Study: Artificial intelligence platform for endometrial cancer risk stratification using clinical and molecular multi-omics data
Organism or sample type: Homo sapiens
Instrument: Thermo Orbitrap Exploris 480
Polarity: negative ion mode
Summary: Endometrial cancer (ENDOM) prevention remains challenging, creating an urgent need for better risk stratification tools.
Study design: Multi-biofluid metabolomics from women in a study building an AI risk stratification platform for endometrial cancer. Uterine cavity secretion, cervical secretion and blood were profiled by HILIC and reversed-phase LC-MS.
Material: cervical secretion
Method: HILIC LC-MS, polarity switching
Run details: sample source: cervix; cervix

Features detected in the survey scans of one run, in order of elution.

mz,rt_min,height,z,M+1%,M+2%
955.910,5.64,2.7e6,1,39,-
214.083,5.64,2.7e5,-,-,-
282.027,5.64,2.5e5,-,-,-
817.857,5.64,2.1e5,-,-,-
224.129,5.64,1.5e5,-,-,-
220.008,5.65,7.4e5,-,-,-
293.049,5.65,4.9e5,-,-,-
136.965,5.65,2.5e5,-,-,-
171.066,5.65,2.4e5,-,-,-
193.986,5.66,4.2e5,-,-,-
1061.892,5.66,4.0e5,1,27,-
880.852,5.66,3.5e5,1,27,-
398.130,5.66,2.0e5,-,-,-
388.009,5.66,1.7e5,-,-,-
128.035,5.67,2.0e6,1,6,-
172.025,5.67,1.2e6,-,-,-
113.024,5.67,4.4e5,-,-,-
323.015,5.67,3.0e5,-,-,-
78.959,5.69,1.7e5,-,-,-
267.110,5.69,1.5e5,-,-,-
359.125,5.70,3.6e5,1,20,-
504.087,5.71,2.9e5,-,-,-
295.024,5.71,1.8e5,-,-,-
306.040,5.72,7.2e5,1,11,-
225.990,5.72,4.8e5,-,-,-
149.046,5.72,3.4e5,-,-,-
217.108,5.72,3.3e5,-,-,-
247.014,5.72,2.9e5,-,-,-
853.835,5.72,1.9e5,-,-,-
286.023,5.72,1.5e5,-,-,-
221.035,5.73,3.2e5,-,-,-
231.124,5.73,2.4e5,-,-,-
204.009,5.73,2.3e5,-,-,-
99.926,5.73,1.7e5,-,-,-
368.026,5.73,1.7e5,-,-,-
328.022,5.73,1.6e5,-,-,-
243.124,5.74,1.8e5,-,-,-
207.051,5.75,2.8e6,1,8,2
73.030,5.75,6.4e5,-,-,-
167.108,5.75,1.5e5,-,-,-
191.056,5.76,1.4e6,-,-,-
102.056,5.76,3.6e5,-,-,-
103.040,5.78,1.2e6,-,-,-
387.026,5.78,2.0e5,-,-,-
232.083,5.79,1.9e5,-,-,-
115.004,5.80,7.4e5,-,-,-
114.020,5.80,5.8e5,-,-,-
185.021,5.80,2.5e5,-,-,-
518.102,5.81,2.2e6,1,21,11
158.010,5.81,1.8e6,1,7,-
124.008,5.81,1.3e6,-,-,-
540.084,5.81,5.3e5,1,25,14
325.114,5.81,1.6e5,-,-,-
556.058,5.81,1.6e5,-,-,-
562.066,5.81,1.5e5,-,-,-
187.098,5.82,2.0e6,1,11,-
305.023,5.82,2.1e5,-,-,-
242.078,5.82,1.5e5,-,-,-
378.104,5.83,7.2e5,1,17,-
114.056,5.83,4.6e5,-,-,-
279.099,5.83,1.4e5,-,-,-
321.083,5.84,9.7e5,1,17,-
323.015,5.84,1.8e5,-,-,-
241.012,5.85,1.5e6,1,7,3
146.966,5.85,1.6e5,-,-,-
345.109,5.85,1.5e5,-,-,-
599.372,5.85,1.4e5,-,-,-
224.057,5.86,3.7e5,-,-,-
673.069,5.86,1.4e5,-,-,-
80.917,5.88,3.9e5,-,-,-
115.040,5.88,3.2e5,-,-,-
102.020,5.89,5.1e5,-,-,-
236.953,5.89,4.7e5,-,-,-
598.369,5.89,4.2e5,-,-,-
135.895,5.89,2.9e5,-,-,-
166.984,5.89,2.4e5,-,-,-
307.024,5.89,1.7e5,-,-,-
324.182,5.89,1.4e5,-,-,-
312.002,5.90,1.6e6,1,7,-
117.929,5.90,4.8e5,-,-,-
195.906,5.90,3.9e5,-,-,-
247.014,5.90,3.7e5,-,-,-
394.005,5.90,3.2e5,-,-,-
114.934,5.90,2.0e5,-,-,-
662.968,5.90,2.0e5,-,-,-
233.973,5.90,1.5e5,-,-,-
165.005,5.91,2.8e6,1,7,-
194.906,5.91,2.5e6,-,-,-
290.020,5.91,2.0e6,1,8,5
167.021,5.91,5.8e5,-,-,-
193.037,5.91,5.6e5,1,10,-
246.978,5.91,4.9e5,-,-,-
78.919,5.91,3.5e5,-,-,-
122.000,5.91,3.1e5,-,-,-
315.042,5.91,2.6e5,-,-,-
132.924,5.91,2.5e5,-,-,-
507.087,5.91,2.4e5,-,-,-
272.883,5.91,2.4e5,-,-,-
192.911,5.91,1.6e5,-,-,-
195.992,5.92,2.8e5,-,-,-
